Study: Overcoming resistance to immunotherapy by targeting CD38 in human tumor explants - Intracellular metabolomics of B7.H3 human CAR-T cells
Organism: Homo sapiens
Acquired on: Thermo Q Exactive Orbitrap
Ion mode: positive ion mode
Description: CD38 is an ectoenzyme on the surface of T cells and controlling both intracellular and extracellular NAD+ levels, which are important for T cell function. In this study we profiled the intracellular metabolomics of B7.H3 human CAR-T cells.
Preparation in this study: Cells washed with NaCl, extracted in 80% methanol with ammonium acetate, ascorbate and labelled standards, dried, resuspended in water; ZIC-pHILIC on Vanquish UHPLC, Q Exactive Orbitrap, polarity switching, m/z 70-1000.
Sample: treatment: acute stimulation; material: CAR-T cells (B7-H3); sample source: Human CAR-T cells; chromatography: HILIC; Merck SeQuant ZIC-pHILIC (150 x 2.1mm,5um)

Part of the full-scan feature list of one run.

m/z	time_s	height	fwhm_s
154.123	132	3.5e5	31
281.113	132	3.4e5	56
150.079	132	3.1e5	13
262.119	132	3.1e5	19
328.141	132	3.0e5	15
265.130	133	3.1e6	13
279.098	133	2.4e6	22
328.150	133	2.3e6	14
262.151	133	1.5e6	7
174.149	133	1.3e6	12
291.145	133	1.1e6	12
284.133	133	1.1e6	7
294.109	133	1.0e6	51
310.213	133	9.7e5	9
251.103	133	8.7e5	17
276.098	133	8.6e5	22
269.101	133	8.5e5	15
187.144	133	8.2e5	17
272.101	133	7.6e5	7
321.131	133	6.1e5	8
240.143	133	5.8e5	12
323.088	133	5.4e5	13
292.092	133	5.1e5	16
246.088	133	5.1e5	17
264.098	133	4.7e5	30
169.086	133	4.7e5	24
349.151	133	4.7e5	46
290.114	133	4.6e5	21
341.171	133	4.6e5	12
319.140	133	4.6e5	17
288.146	133	4.3e5	14
145.072	133	4.2e5	7
206.045	133	4.2e5	17
324.119	133	4.1e5	10
287.233	133	3.8e5	5
394.180	133	3.3e5	6
305.077	133	3.2e5	16
305.125	133	3.2e5	20
274.151	133	3.1e5	5
310.104	134	2.0e6	16
423.152	134	1.5e6	21
347.085	134	7.9e5	9
263.114	134	7.3e5	30
200.146	134	7.2e5	10
162.076	134	6.3e5	10
261.121	134	6.1e5	12
341.098	134	4.1e5	19
359.135	134	3.7e5	23
196.097	134	3.3e5	8
263.103	134	3.0e5	17
225.160	134	3.0e5	14
158.081	134	2.9e5	38
180.066	135	1.3e6	17
153.102	135	1.1e6	14
244.082	135	6.7e5	15
218.212	135	6.3e5	17
176.082	136	2.5e6	20
275.114	136	5.1e5	24
211.108	138	2.5e6	21
274.092	138	1.7e6	14
321.156	138	5.8e5	23
133.076	138	5.8e5	25
308.088	138	4.8e5	24
189.064	138	4.2e5	16
191.082	138	3.8e5	31
156.102	138	3.4e5	43
140.034	138	3.0e5	9
184.061	139	2.9e6	12
342.093	139	1.6e6	28
233.104	139	1.1e6	20
277.130	139	1.1e6	27
283.030	139	9.7e5	23
200.056	139	7.4e5	12
179.082	139	6.6e5	22
201.040	139	5.3e5	15
226.108	139	3.3e5	17
217.104	140	9.9e5	15
139.123	140	7.4e5	15
194.085	140	7.4e5	21
212.150	140	6.2e5	14
211.046	140	5.1e5	25
223.072	140	3.5e5	15
168.069	140	3.3e5	35
252.134	141	5.3e5	23
241.082	142	1.8e6	23
268.129	142	1.7e6	56
199.072	142	1.3e6	17
234.077	142	9.0e5	27
279.109	142	6.9e5	27
167.089	142	4.2e5	16
215.067	142	3.0e5	12
156.066	143	3.0e6	12
155.045	145	8.4e5	17
193.098	145	4.0e5	24
221.056	145	3.1e5	13
138.079	146	1.3e6	13
154.050	146	7.3e5	20
177.066	146	7.3e5	29
201.076	146	3.7e5	12
220.072	147	5.3e5	25
